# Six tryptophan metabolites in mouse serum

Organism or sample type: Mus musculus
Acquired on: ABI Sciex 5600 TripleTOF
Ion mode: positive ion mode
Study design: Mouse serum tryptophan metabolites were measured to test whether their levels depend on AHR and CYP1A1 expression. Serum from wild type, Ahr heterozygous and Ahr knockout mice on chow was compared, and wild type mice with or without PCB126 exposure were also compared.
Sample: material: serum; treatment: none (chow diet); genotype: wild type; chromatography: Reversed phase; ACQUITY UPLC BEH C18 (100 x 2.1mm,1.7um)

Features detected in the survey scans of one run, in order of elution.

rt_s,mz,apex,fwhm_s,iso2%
130,278.1238,3.9e2,16,-
132,366.0597,2.4e3,10,-
132,263.0201,2.0e3,10,-
132,367.0661,2.0e3,10,-
132,127.0361,1.3e3,16,-
132,218.9941,1.3e3,10,-
132,174.1232,1.2e3,10,-
132,380.0397,1.0e3,10,-
132,149.0208,4.1e2,16,-
135,775.2083,2.1e3,10,-
135,267.1331,2.1e3,8,-
135,69.0695,1.3e3,13,-
135,351.0950,1.3e3,10,-
135,251.0632,1.1e3,10,-
135,241.1542,1.1e3,13,-
135,265.0207,6.1e2,16,-
135,185.0413,5.3e2,41,-
135,379.0524,4.0e2,23,-
137,152.0556,2.1e3,8,-
137,575.1237,1.9e3,10,-
137,136.0379,1.8e3,10,-
137,455.0895,1.6e3,13,-
137,408.1470,1.4e3,28,-
140,428.0792,2.5e3,10,-
140,154.0830,1.8e3,18,-
140,176.0650,9.7e2,16,-
140,167.4164,8.8e2,16,-
140,135.4471,6.9e2,10,-
140,88.8014,3.7e2,13,-
143,374.0649,5.7e2,21,-
143,194.1159,4.9e2,21,-
145,652.1708,2.2e3,10,-
145,401.6161,1.6e3,8,-
145,663.1257,1.4e3,13,-
145,643.1515,1.2e3,8,-
145,371.6048,8.7e2,16,-
145,191.0820,5.6e2,10,-
150,328.0866,2.4e3,8,-
150,339.0774,8.3e2,8,-
150,355.0475,5.7e2,8,-
150,113.9630,5.7e2,28,-
150,144.0655,3.6e2,16,-
150,436.3373,2.6e2,16,-
150,413.2650,2.5e2,18,-
153,499.1137,5.4e2,10,-
153,226.0690,4.8e2,18,-
153,281.0741,4.4e2,10,-
153,685.1682,1.7e2,16,-
156,185.0794,8.1e2,16,-
156,310.1754,7.8e2,8,-
156,249.1438,3.1e2,10,-
156,615.1569,2.1e2,18,-
156,213.0868,1.8e2,16,-
156,98.9836,1.1e2,23,-
156,72.9367,1.0e2,21,-
158,413.1228,2.6e3,8,-
158,239.1003,9.0e2,21,-
158,267.1312,3.6e2,10,-
158,334.0366,2.2e2,8,-
158,666.0686,2.1e2,16,-
158,225.0725,2.0e2,13,-
158,359.2024,1.8e2,21,-
158,132.0647,1.8e2,10,-
161,211.0571,1.6e3,13,-
161,141.9576,8.1e2,34,-
161,171.0639,3.3e2,10,-
161,373.0986,2.6e2,13,-
161,393.2912,2.4e2,10,-
161,309.2042,2.4e2,21,-
161,79.0205,2.2e2,65,-
161,96.9602,2.1e2,70,-
161,163.0755,1.5e2,23,-
161,149.0224,1.2e2,13,-
161,215.9703,9.8e1,16,-
163,209.0914,2.7e3,8,-
163,192.0646,1.3e3,8,-
163,136.0750,4.1e2,8,-
163,354.1274,1.5e2,21,-
166,136.0610,6.7e2,8,-
166,364.0998,6.1e2,10,-
166,140.0674,5.0e2,23,-
166,162.0754,2.3e2,28,-
166,117.9337,1.1e2,16,-
168,279.0995,1.6e3,10,-
168,130.9654,8.2e2,70,-
168,118.0855,5.9e2,34,-
168,180.1014,3.5e2,10,-
168,212.0888,3.5e2,10,-
168,172.0959,2.8e2,10,-
168,301.0830,2.1e2,21,-
168,164.9196,1.3e2,18,-
168,234.9450,1.3e2,21,-
168,568.1368,1.2e2,10,-
168,230.1014,1.1e2,10,-
168,124.9652,9.4e1,13,-
168,236.9389,8.7e1,10,-
168,154.9652,7.2e1,10,-
168,115.9632,7.2e1,10,-
171,272.1346,1.6e3,10,-
171,269.1100,4.7e2,10,-
171,333.1043,4.5e2,10,-
171,237.0856,4.2e2,10,-
171,361.1709,2.4e2,13,-
171,113.1064,1.5e2,28,-
171,289.0792,1.4e2,10,-
171,55.9339,1.1e2,18,-
171,125.0230,9.9e1,10,-
171,182.0820,7.6e1,10,-
171,156.9649,7.6e1,16,-
171,71.9289,7.1e1,10,-
179,290.1589,2.2e3,13,-
179,107.0485,1.9e3,13,-
179,549.1525,1.4e3,16,-
179,165.5669,1.1e3,13,-
179,77.0380,6.9e2,13,-
179,266.0089,5.7e2,13,-
179,79.0536,5.4e2,10,-
179,77.0131,5.1e2,13,-
179,148.0754,3.6e2,13,-
179,50.0147,3.0e2,8,-
179,326.0580,2.2e2,13,-
181,373.1596,1.0e3,21,-
181,372.1010,1.0e3,16,-
181,123.2704,8.5e2,10,-
181,153.8481,5.4e2,10,-
181,325.0555,4.8e2,18,-
184,303.0698,1.0e3,10,-
184,97.9677,4.7e2,39,-
187,137.0456,1.3e3,8,-
187,233.9816,3.9e2,44,-
187,384.3098,3.7e2,13,-
187,612.1260,3.1e2,21,-
187,539.9960,1.5e2,26,-
187,62.8655,8.8e1,21,-
192,229.0681,6.9e2,10,-
192,388.1293,4.6e2,8,-
194,127.0724,2.4e3,8,-
194,205.0149,2.3e3,8,-
194,308.0889,9.0e2,21,-
194,53.0130,8.0e2,10,-
194,483.1199,4.6e2,16,-
194,414.0971,3.8e2,16,-
194,641.1491,2.8e2,28,-
194,497.0980,2.1e2,10,-
194,164.9190,1.9e2,18,-
197,385.1174,1.9e3,10,-
197,297.1440,1.8e3,16,-
197,683.1606,3.2e2,13,-
197,413.2638,3.1e2,21,-
197,332.0983,2.7e2,18,-
197,163.0759,1.6e2,34,-
197,655.1701,1.4e2,10,-
200,200.0341,9.4e2,13,-
200,132.1010,1.8e2,28,-
202,335.1333,1.4e3,10,-
202,355.0693,4.9e2,28,-
202,568.2133,4.1e2,10,-
202,614.1543,2.2e2,21,-
202,392.2845,1.8e2,28,-
202,130.0486,1.6e2,18,-
205,505.1007,6.7e2,16,-
205,322.1487,3.5e2,16,-
205,373.0990,2.4e2,23,-
205,418.0722,1.7e2,23,-
205,149.0239,1.3e2,21,-
205,55.9337,1.2e2,23,-
207,173.0792,7.3e2,18,-
207,821.3721,3.7e2,13,-
207,255.0573,3.2e2,16,-
207,279.0952,2.5e2,23,-
207,204.0552,2.2e2,39,-
207,143.9586,1.7e2,36,-
210,247.0538,4.2e2,10,-
210,186.9564,1.7e2,13,-
210,72.9365,1.5e2,153,-
212,412.1699,8.0e2,16,-
212,199.0938,7.4e2,13,-
212,193.9201,2.1e2,16,-
212,208.9423,1.6e2,16,-
215,236.9397,4.3e2,34,-
215,187.0697,3.2e2,16,-
215,55.0089,2.4e2,62,-
215,270.9642,2.3e2,13,-
215,89.9389,1.9e2,60,-
215,82.9963,1.8e2,60,-
218,221.0918,1.1e3,8,-
218,139.0747,1.0e3,18,-
218,131.9298,4.2e2,10,-
218,68.9935,2.3e2,13,-
220,243.0832,2.4e3,8,-
220,197.0773,8.7e2,13,-
220,277.1252,1.8e2,23,-
223,389.1308,9.3e2,16,-
225,130.0642,1.7e3,16,-
225,117.0561,1.5e3,8,-
225,160.0752,6.4e2,8,-
228,157.0826,8.2e2,10,-
228,206.0438,4.5e2,10,-
228,249.0603,4.1e2,13,-
228,145.9300,1.1e2,21,-
